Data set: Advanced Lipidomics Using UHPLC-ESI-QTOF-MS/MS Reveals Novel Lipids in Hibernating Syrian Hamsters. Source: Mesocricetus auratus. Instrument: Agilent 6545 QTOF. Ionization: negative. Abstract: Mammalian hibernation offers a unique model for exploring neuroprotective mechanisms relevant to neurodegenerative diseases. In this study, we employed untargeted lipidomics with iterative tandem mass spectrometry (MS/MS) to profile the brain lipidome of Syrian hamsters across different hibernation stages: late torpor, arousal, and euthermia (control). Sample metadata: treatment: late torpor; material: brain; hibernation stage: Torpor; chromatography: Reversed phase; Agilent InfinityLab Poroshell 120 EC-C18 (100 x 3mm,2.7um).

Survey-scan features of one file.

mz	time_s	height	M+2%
605.029	1058	1.1e3	-
142.019	1059	4.3e3	-
650.978	1059	1.7e3	-
101.001	1066	1.2e3	-
101.060	1067	1.0e3	-
446.963	1070	1.1e3	-
118.969	1072	1.8e3	-
729.026	1074	1.7e3	-
130.943	1074	1.1e3	-
183.004	1075	2.7e3	-
509.018	1075	1.1e3	-
523.032	1076	2.4e3	-
115.919	1076	5.0e3	-
101.933	1077	7.0e3	-
896.984	1077	1.5e3	-
880.997	1077	1.3e3	-
900.943	1077	1.2e3	-
635.007	1077	2.3e3	-
265.007	1077	2.2e3	-
895.009	1077	1.4e3	-
882.981	1077	1.0e3	-
841.001	1078	6.9e3	-
717.010	1078	6.0e3	-
757.020	1078	4.8e3	-
551.024	1078	4.5e3	-
923.004	1078	4.4e3	-
884.964	1078	2.4e3	-
102.931	1078	2.3e3	-
964.992	1078	1.8e3	-
690.998	1078	1.6e3	-
938.989	1078	1.3e3	-
839.026	1078	1.2e3	-
940.953	1078	1.2e3	-
1170.986	1078	1.1e3	-
1046.995	1078	1.1e3	-
924.978	1078	3.1e3	-
758.999	1078	1.6e3	-
1088.983	1078	1.1e3	-
656.975	1079	2.0e3	-
101.001	1079	1.7e3	-
430.987	1079	1.2e3	-
862.969	1079	9.9e2	-
184.896	1079	3.2e3	33
574.971	1079	2.4e3	-
388.998	1079	1.6e3	-
780.965	1079	1.5e3	-
1039.924	1079	1.5e3	-
328.963	1079	1.0e3	-
188.898	1079	9.9e2	-
116.928	1080	5.2e3	-
492.969	1080	2.7e3	-
410.966	1080	2.7e3	-
1020.025	1080	2.6e3	-
306.996	1080	2.4e3	-
120.923	1080	2.4e3	-
698.963	1080	2.2e3	-
471.002	1080	1.9e3	-
553.004	1080	1.6e3	-
224.911	1080	1.3e3	-
204.971	1080	1.3e3	-
680.915	1080	9.7e2	-
187.096	1080	1.9e3	-
247.979	1080	1.1e3	-
268.927	1080	1.1e3	-
221.036	1080	1.1e3	-
142.940	1080	9.8e2	-
249.067	1081	2.4e3	-
277.098	1081	1.4e3	-
248.070	1081	1.4e3	-
282.949	1081	2.9e3	-
215.045	1081	2.4e3	-
200.945	1081	2.3e3	-
187.014	1081	2.3e3	-
106.989	1081	1.8e3	-
171.065	1081	1.8e3	-
610.961	1081	1.4e3	-
186.017	1081	1.3e3	-
528.962	1081	1.3e3	-
364.952	1082	1.9e3	-
131.034	1082	1.7e3	-
214.049	1082	1.6e3	-
446.955	1082	1.5e3	-
176.843	1082	1.4e3	-
172.998	1082	2.3e3	-
149.979	1082	1.5e3	-
117.019	1082	1.5e3	-
150.999	1082	1.3e3	-
222.790	1082	1.0e3	-
178.841	1083	2.4e3	-
172.002	1083	1.2e3	-
111.004	1084	3.1e3	-
184.944	1084	2.7e3	-
110.007	1084	1.5e3	-
816.575	1084	1.0e3	-
188.958	1094	1.1e3	-
169.972	1100	9.8e2	-
388.965	1102	1.0e3	-
